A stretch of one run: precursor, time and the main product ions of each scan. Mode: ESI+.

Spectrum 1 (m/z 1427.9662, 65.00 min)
577.878	40
736.140	23
814.853	26
851.580	33
862.844	26
1155.986	27
1366.867	29
1409.331	47
1410.275	100
1410.885	22

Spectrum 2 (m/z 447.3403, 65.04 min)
141.127	79
289.195	100
307.306	93
313.176	40
349.248	66
387.361	48
390.375	39
405.259	41
414.122	33
429.513	51

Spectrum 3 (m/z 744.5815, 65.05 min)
183.998	100
378.188	2
504.360	7
603.573	52
684.634	10
685.573	4
725.596	3
726.703	6
727.739	2

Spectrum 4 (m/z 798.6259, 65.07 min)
184.032	12
615.827	2
629.690	6
657.590	3
693.632	2
711.766	3
739.085	11
739.691	100
769.157	2
780.809	2

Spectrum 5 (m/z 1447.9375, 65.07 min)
95.084	6
109.100	4
135.115	4
256.954	12
263.233	4
274.965	100
573.479	30
575.494	16
599.494	16
601.509	30

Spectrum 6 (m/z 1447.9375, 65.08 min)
573.525	29
575.526	16
599.550	16
601.602	29
829.472	4
847.497	90
849.480	48
857.601	5
873.506	56
875.504	100

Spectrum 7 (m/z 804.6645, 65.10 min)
184.044	100
185.000	24
186.074	14
490.083	5
502.566	3
560.568	3
663.669	3
680.591	5
745.715	4
786.615	4

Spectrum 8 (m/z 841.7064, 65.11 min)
183.995	25
559.683	15
585.470	18
613.696	30
717.777	34
718.602	18
781.959	52
782.812	100
811.717	26
823.690	43

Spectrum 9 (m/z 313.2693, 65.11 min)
95.084	22
97.100	8
103.074	4
109.100	15
111.115	2
123.115	7
137.130	3
239.233	5
257.243	18
313.269	100

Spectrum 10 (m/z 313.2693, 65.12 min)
83.100	13
95.127	17
97.026	12
123.123	12
125.133	9
137.143	8
165.135	9
221.254	11
239.139	98
257.236	100

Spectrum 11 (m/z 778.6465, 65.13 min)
124.998	6
146.979	7
184.070	100
185.074	25
186.075	11
654.606	8

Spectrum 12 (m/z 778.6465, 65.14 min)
184.012	37
184.966	12
186.026	5
392.274	4
637.738	2
654.660	100
735.565	3
760.700	2

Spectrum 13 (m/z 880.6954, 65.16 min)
184.095	100
185.060	28
640.496	9
697.636	18
739.594	23
794.810	8
820.637	14
821.707	95
862.630	29
864.084	9

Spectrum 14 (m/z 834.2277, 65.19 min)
184.033	41
355.215	36
357.218	55
692.638	69
747.445	43
760.769	43
790.041	31
790.688	74
791.683	44
816.007	100

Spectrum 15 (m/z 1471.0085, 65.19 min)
851.320	37
852.535	54
869.596	65
870.467	71
871.650	60
879.594	38
880.554	33
896.478	52
897.601	100
898.601	50

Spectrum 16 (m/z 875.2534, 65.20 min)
184.036	5
492.457	3
601.587	9
691.660	5
733.641	19
734.749	11
815.639	100
816.664	39
831.693	19
832.721	12

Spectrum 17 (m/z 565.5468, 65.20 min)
95.084	96
97.100	54
99.115	25
109.100	69
111.115	25
123.115	42
239.233	57
257.244	27
297.274	50
565.548	100

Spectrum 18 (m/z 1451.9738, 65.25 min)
601.559	50
849.503	78
850.727	72
851.605	34
852.624	33
875.655	53
876.484	86
877.585	48
878.545	100
1443.126	41

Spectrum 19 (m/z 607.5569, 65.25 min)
95.084	90
97.100	43
109.100	61
111.115	23
123.115	36
137.130	16
151.146	5
249.254	5
267.264	19
607.555	100

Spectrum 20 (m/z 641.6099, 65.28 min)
284.332	62
291.232	84
297.338	100
309.257	78
386.446	57
485.094	77
515.225	51
584.631	56
623.735	97
636.140	62

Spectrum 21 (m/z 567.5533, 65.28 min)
95.084	57
97.100	32
99.116	19
109.100	29
110.103	18
239.233	17
240.237	24
297.275	18
298.279	24
567.554	100

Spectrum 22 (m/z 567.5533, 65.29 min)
141.060	25
183.164	45
253.231	43
254.262	50
292.332	49
297.298	19
299.327	21
309.279	67
310.339	100
511.455	19

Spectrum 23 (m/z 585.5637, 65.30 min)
289.209	5
305.256	5
309.082	5
431.213	5
499.211	7
516.687	6
525.230	7
566.523	5
567.542	13
585.571	100

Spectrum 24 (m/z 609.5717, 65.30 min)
95.084	100
96.087	26
97.100	55
98.103	9
109.100	59
110.103	19
111.115	26
123.115	32
124.119	9
137.130	9

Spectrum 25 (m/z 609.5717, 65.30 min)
239.247	4
267.230	4
268.231	7
313.259	29
341.337	3
355.067	5
367.312	22
553.324	4
591.604	100
592.305	6

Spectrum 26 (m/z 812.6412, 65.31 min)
184.103	75
185.055	25
474.514	32
546.384	25
632.691	74
649.773	39
689.071	30
714.750	33
753.713	100
794.836	85

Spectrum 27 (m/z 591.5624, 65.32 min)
95.084	31
97.100	100
109.100	24
111.115	53
121.099	10
123.115	13
125.131	13
135.115	10
293.279	10
591.562	36

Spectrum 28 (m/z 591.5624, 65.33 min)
135.123	17
141.092	12
179.223	11
225.238	11
281.177	30
293.247	15
309.291	11
317.350	49
335.391	100
351.309	9

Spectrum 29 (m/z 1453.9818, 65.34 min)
383.125	33
603.659	44
845.598	33
850.562	46
877.479	34
879.470	42
1172.922	41
1392.430	48
1436.029	100
1437.262	75

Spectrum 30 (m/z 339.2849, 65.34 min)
93.069	14
95.084	44
97.100	32
107.084	15
109.100	31
111.115	15
121.099	34
135.115	35
149.130	18
339.284	100

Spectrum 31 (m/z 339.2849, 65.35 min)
97.105	9
121.082	14
123.050	8
137.164	8
163.159	10
177.153	9
247.259	55
265.223	100
266.137	8
321.363	16

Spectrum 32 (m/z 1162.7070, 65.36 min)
546.485	26
726.138	20
766.189	19
871.728	19
883.774	19
1040.552	15
1103.986	42
1111.053	17
1144.917	100
1146.624	30

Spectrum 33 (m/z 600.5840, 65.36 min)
91.053	19
93.069	38
95.084	100
107.084	26
109.100	55
119.084	20
121.099	26
123.115	23
135.115	17
250.249	28

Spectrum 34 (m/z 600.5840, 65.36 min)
245.134	26
246.202	34
263.279	100
265.278	74
319.351	90
320.274	55
321.325	29
527.544	46
544.618	29
545.586	33

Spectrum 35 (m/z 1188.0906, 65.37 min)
577.378	31
641.537	26
780.366	24
864.783	34
879.024	23
1092.308	44
1144.456	26
1170.053	100
1171.095	73
1179.323	49

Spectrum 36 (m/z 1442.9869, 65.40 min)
798.228	45
830.723	71
843.362	100
849.611	74
869.579	73
875.536	65
1368.303	57
1411.190	37
1412.900	25

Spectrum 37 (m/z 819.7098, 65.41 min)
184.005	100
184.994	26
185.985	12
634.605	6
678.337	3
760.063	2
760.674	4
801.755	17

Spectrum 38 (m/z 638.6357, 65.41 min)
95.084	3
109.100	3
266.280	23
283.259	3
284.290	41
302.301	8
311.290	4
354.368	21
602.614	7
620.624	100

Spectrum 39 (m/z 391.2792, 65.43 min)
148.998	5
250.090	5
263.320	6
294.312	100
294.954	6
299.325	9
321.192	7
332.125	5
348.222	7
373.281	12

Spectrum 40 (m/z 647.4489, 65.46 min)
347.192	6
385.253	11
441.328	100
441.988	3
591.464	33

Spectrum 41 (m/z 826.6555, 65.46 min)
184.008	100
558.578	8
560.587	3
643.684	3
766.701	14
767.646	88
768.916	2
809.053	2

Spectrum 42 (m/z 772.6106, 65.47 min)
184.076	100
321.156	5
521.877	14
577.478	5
730.493	12
745.081	10
754.813	11

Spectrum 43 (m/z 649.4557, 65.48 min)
147.115	2
347.172	4
348.176	6
349.178	3
441.286	4
442.288	13
443.292	9
592.390	3
593.394	5
649.456	100

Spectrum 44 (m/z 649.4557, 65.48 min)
347.228	4
348.256	6
385.276	6
386.318	10
387.282	4
441.432	42
442.387	100
443.370	54
592.547	28
593.517	30

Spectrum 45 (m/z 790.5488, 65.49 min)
184.111	100
185.142	46
309.680	37
464.434	30
505.307	26
518.518	21
607.644	26
709.395	20
731.778	28
762.375	45

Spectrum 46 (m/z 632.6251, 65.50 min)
252.265	13
264.264	100
282.275	20
368.383	3

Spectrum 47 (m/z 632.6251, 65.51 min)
264.245	72
282.228	7
368.365	5
602.670	17
614.647	100

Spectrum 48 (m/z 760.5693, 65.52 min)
184.013	100
495.907	2
522.665	2
631.526	3
663.805	2
687.724	3
733.136	2
742.430	9
743.309	4
760.577	57

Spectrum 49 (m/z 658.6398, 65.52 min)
252.265	12
264.264	100
280.296	5
282.275	20
292.295	39
310.305	8
640.628	3
658.640	3

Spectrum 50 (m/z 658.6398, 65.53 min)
264.214	42
282.225	4
292.244	18
394.467	3
436.391	2
628.663	14
640.633	100

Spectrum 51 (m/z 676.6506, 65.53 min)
264.239	2
364.344	5
365.206	2
547.219	3
640.846	4
641.561	3
658.690	100
659.653	7
676.645	82

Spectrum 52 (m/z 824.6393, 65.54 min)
641.769	2
644.780	2
662.901	3
765.644	100

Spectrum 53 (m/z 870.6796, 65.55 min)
184.083	34
546.382	13
589.684	7
613.651	7
788.561	9
814.475	82
815.250	13
843.515	100
852.074	11
852.874	13

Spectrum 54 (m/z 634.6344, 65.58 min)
252.265	10
253.268	13
264.265	71
265.268	100
266.271	33
268.296	61
282.275	16
283.278	22
284.281	7
616.628	25

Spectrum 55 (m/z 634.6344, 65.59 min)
264.238	23
265.247	31
266.316	12
282.309	2
283.248	3
369.415	3
604.697	11
615.853	5
616.664	100
617.372	4

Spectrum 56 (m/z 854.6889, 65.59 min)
184.031	100
285.243	4
573.417	14
646.608	9
794.840	5
795.677	14
824.833	18
826.992	5
836.768	9
845.863	8

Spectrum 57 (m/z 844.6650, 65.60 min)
184.076	100
184.921	9
502.579	8
540.494	13
593.474	17
653.373	8
785.839	15
786.980	10
816.661	16
826.639	14

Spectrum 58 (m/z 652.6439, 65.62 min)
207.896	5
265.267	12
266.284	14
284.291	47
311.293	12
368.381	16
510.533	5
634.639	100

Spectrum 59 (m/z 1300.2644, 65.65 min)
982.106	17
1183.994	16
1191.733	16
1203.094	15
1208.955	38
1241.124	15
1242.041	18
1255.913	22
1283.142	100
1284.307	28

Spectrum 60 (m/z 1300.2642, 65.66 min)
520.708	83
575.544	70
762.731	59
829.865	97
1241.301	74
1244.194	53
1265.833	70
1276.937	62
1282.160	100
1282.811	78

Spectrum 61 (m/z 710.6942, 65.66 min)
95.085	9
276.892	5
298.689	6
311.291	19
312.248	6
632.652	7
654.307	20
655.306	24
694.342	76
695.338	100

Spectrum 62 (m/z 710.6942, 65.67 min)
311.278	37
424.485	25
586.665	20
639.315	17
651.756	16
652.565	39
665.556	29
692.615	100
693.596	54
695.411	16

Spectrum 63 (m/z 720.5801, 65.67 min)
184.024	100
185.061	3
454.376	2
579.508	7
580.497	5
593.415	10
594.420	14
685.726	5
702.716	4
703.610	4

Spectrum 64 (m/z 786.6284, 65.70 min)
183.969	25
339.294	5
364.277	13
392.276	100
395.308	30
420.287	8
423.404	6
448.338	27
474.377	7
768.644	33

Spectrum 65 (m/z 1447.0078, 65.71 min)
575.521	17
800.380	22
845.929	31
847.466	21
853.619	54
854.521	46
871.608	49
872.502	100
897.603	19
898.718	23

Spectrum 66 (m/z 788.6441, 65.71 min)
184.016	100
462.357	35
506.438	18
531.592	11
581.717	30
647.671	51
732.336	25
756.742	13
770.800	79
781.567	15

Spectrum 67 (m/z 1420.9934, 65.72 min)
847.628	38
848.734	66
871.321	31
874.891	50
1137.058	26
1360.801	22
1375.484	22
1377.004	22
1402.413	100
1403.174	97

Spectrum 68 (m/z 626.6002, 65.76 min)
147.159	27
339.193	100
340.267	97
394.450	26
421.266	30
541.130	31
566.522	25
582.912	25
608.101	45
608.768	99

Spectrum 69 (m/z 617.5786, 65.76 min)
95.084	69
97.100	100
109.100	49
111.115	59
123.115	22
264.264	27
265.268	49
266.270	24
368.382	25
617.573	65

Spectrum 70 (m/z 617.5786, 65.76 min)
225.264	45
265.233	36
281.221	100
289.241	31
301.268	83
307.291	59
319.278	40
375.361	53
377.314	35
599.589	60

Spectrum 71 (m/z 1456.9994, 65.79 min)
809.485	40
853.587	37
879.558	100
1067.508	57
1115.707	50
1328.252	41
1398.997	36
1436.501	36
1438.183	50
1439.124	60

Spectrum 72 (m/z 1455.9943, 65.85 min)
808.615	31
809.481	30
853.534	33
877.552	38
879.639	30
881.720	65
1396.581	44
1399.279	33
1437.477	100
1438.391	34

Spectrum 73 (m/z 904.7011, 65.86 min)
183.983	100
520.430	11
579.664	8
592.465	18
763.812	19
845.715	39
848.395	8
886.257	8
887.105	22
887.798	8

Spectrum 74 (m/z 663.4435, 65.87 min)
551.397	15
607.420	100
608.167	3
644.694	3
645.635	2

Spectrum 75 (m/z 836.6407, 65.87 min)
95.084	23
119.084	20
146.980	30
164.006	23
184.070	71
203.176	23
361.269	100
378.404	33
476.379	51
653.597	33

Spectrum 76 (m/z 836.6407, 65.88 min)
278.337	7
653.779	8
656.824	100
658.872	17
674.826	43
682.868	9
777.665	55
778.686	9
817.901	7
819.011	10

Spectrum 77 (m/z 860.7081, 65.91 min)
184.030	56
476.363	19
648.636	15
653.824	22
675.638	19
719.559	16
736.723	25
801.562	46
817.715	100
842.862	56

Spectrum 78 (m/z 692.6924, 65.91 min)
184.012	100
347.268	17
348.193	20
403.167	32
404.312	38
459.354	20
460.395	28
634.701	12
674.700	33
675.662	18

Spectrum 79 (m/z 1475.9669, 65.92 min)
95.084	7
109.100	5
195.000	4
256.955	13
263.233	4
265.249	5
274.965	100
599.494	6
601.510	72
603.525	5

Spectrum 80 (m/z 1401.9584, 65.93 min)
551.937	89
673.597	57
813.515	71
825.684	63
1288.050	65
1339.809	59
1341.731	92
1360.245	89
1366.506	75
1374.064	100

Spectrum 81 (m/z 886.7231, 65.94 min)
183.960	96
359.321	28
478.378	31
606.244	24
629.414	21
745.820	31
827.729	73
843.672	39
868.105	91
868.819	100

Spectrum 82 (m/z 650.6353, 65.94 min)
95.084	16
105.066	7
140.869	8
200.069	8
266.281	20
267.285	8
284.289	19
285.294	19
301.290	8
633.627	100

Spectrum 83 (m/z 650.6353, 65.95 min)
284.246	3
311.289	2
341.235	3
369.376	5
591.365	3
595.429	5
624.846	3
633.680	100
634.639	12
635.485	4

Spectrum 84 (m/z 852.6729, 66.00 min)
184.022	100
566.700	6
588.552	6
711.657	17
729.728	5
761.759	4
792.721	4
793.722	73
809.721	47
834.899	7

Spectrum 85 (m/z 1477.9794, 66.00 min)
95.084	6
256.954	10
265.249	5
274.965	100
275.968	7
600.494	4
601.509	29
602.513	39
603.516	19
604.528	5

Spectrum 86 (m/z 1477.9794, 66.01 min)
601.583	25
602.551	32
603.581	10
857.498	4
873.584	7
874.624	15
875.564	69
876.557	100
877.534	35
878.616	10

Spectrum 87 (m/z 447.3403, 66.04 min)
92.956	3
118.835	3
149.021	100
149.845	3
156.874	3
184.068	5
244.963	3
349.362	5

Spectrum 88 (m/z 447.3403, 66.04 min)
141.039	57
289.066	100
307.121	25
335.368	7
389.411	8
404.055	6
418.774	7
428.892	7
430.504	9
431.201	10

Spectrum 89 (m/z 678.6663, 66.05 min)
95.084	3
266.280	12
284.291	26
294.311	6
302.301	6
312.321	14
330.332	3
642.645	6
660.656	100
678.667	3

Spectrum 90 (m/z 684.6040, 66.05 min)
95.084	100
97.100	21
109.100	76
123.115	31
183.171	32
211.202	21
411.341	45
439.372	79
467.402	76
495.433	31

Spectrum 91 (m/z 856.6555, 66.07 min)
184.036	64
185.078	10
599.656	7
600.520	3
715.705	100
716.695	3
796.817	6
797.743	4
838.619	46
839.697	5

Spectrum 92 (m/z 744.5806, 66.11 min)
183.992	100
473.334	2
474.344	2
504.408	5
603.554	72
684.565	8
685.600	4
725.597	4
726.700	9
727.625	2

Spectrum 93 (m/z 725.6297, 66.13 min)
311.384	25
361.344	25
362.304	24
364.251	100
365.283	86
666.675	81
667.569	50
682.589	31
707.579	68
708.634	54

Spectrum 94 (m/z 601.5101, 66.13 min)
93.069	33
95.084	100
96.088	17
97.100	27
107.084	25
109.100	57
121.099	43
123.115	29
135.115	34
149.130	15

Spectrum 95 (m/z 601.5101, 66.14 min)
247.279	33
263.280	44
265.253	100
266.185	57
319.266	29
320.234	49
321.214	28
322.401	38
528.513	40
546.600	20

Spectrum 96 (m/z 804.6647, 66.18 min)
183.973	100
185.003	26
185.996	9
663.738	5

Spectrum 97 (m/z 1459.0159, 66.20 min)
832.926	22
850.766	22
859.440	34
860.580	28
884.494	44
1012.914	30
1396.245	26
1400.437	23
1413.147	21
1441.185	100

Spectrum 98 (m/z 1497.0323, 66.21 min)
877.740	40
879.574	84
880.682	43
895.620	35
896.595	79
897.582	100
898.546	22
899.679	19
1436.229	22
1479.006	29

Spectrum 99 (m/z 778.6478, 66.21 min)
124.998	7
184.070	100
185.074	25
186.075	10

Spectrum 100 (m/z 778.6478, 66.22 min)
183.977	100
185.034	33
186.051	14
392.280	8
637.501	6
654.697	60
718.577	16
743.681	11
760.672	15
761.818	9

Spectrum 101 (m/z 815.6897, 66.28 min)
184.117	100
185.029	15
385.184	3
560.487	2
561.633	5
610.480	5
757.093	5
757.768	13
788.893	2
798.682	17

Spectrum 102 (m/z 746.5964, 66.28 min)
183.996	100
185.089	19
565.576	3
581.545	2
606.697	3
704.560	2
728.769	3
730.657	2

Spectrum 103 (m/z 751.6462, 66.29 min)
95.085	4
184.070	100
185.074	29
186.075	24
361.267	4
362.272	3
387.286	5
388.288	12
653.482	9
689.615	4

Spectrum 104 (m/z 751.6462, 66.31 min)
184.028	88
364.289	65
365.220	50
390.339	82
391.258	50
392.400	44
653.530	100
709.646	63
733.698	98
734.607	66

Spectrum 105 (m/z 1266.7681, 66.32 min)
860.417	18
1131.557	16
1147.516	17
1155.065	51
1208.887	16
1209.885	27
1210.868	100
1222.934	23
1239.015	25
1248.986	33

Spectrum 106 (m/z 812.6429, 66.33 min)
449.858	23
474.496	30
481.505	24
500.436	49
556.551	34
631.861	48
632.754	37
753.755	100
780.409	31
794.984	72

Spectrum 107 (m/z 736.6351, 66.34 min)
437.405	98
439.537	4
465.419	81
467.465	4
493.549	3
519.486	4
547.548	13
575.560	100
701.644	4
719.624	31

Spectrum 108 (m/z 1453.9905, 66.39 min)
575.633	22
576.603	35
603.690	21
849.491	67
850.566	88
851.591	31
852.476	20
877.574	82
878.590	100
879.610	30

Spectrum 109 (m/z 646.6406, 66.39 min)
252.265	13
264.264	100
266.280	3
278.280	28
282.275	19
296.290	5
382.398	2

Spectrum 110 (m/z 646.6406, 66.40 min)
264.242	52
278.256	15
282.250	5
382.416	4
441.308	11
591.450	4
616.672	15
628.675	100
629.441	4

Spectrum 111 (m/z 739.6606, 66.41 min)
438.382	50
439.346	92
440.334	57
453.402	92
467.378	64
468.401	68
577.508	57
578.620	100
681.518	77
722.635	89

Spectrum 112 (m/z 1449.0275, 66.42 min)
845.484	30
848.534	89
849.627	54
871.567	30
873.530	100
874.565	69
875.561	91
876.488	72
882.255	31
1430.997	34

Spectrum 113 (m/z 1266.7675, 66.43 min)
851.077	59
898.569	49
1018.824	54
1096.575	60
1125.648	65
1173.875	61
1182.884	58
1208.928	67
1210.186	72
1250.282	100

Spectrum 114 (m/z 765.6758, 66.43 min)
95.084	5
97.100	5
146.979	100
184.070	46
185.074	13
186.074	11
327.171	15
619.593	27
641.576	10
667.459	60

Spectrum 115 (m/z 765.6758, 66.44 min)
461.531	7
479.462	6
509.508	8
619.763	100
621.342	13
641.719	60
642.638	7
667.544	10
669.360	6
747.631	8

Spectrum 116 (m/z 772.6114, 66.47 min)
184.071	100
461.447	4
471.369	3
520.444	4
521.594	6
647.740	4
713.648	15
728.608	6
753.796	3
754.929	11

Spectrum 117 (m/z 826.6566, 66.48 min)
183.987	100
583.704	11
586.479	11
598.722	11
643.713	13
766.931	45
767.645	91
768.465	14
782.063	14
808.912	12

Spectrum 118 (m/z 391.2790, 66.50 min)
95.127	14
117.108	30
127.080	7
171.207	8
294.257	100
311.057	12
349.185	13
373.381	71
374.452	8
385.210	14

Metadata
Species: Homo sapiens
Mass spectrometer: LTQ Orbitrap Velos
Strain: Calu-3
Extract: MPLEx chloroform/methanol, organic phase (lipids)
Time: 48 h
Material: cultured lung cells, lipid extract
Treatment: pandemic H1N1 influenza virus (Cal04)
Method: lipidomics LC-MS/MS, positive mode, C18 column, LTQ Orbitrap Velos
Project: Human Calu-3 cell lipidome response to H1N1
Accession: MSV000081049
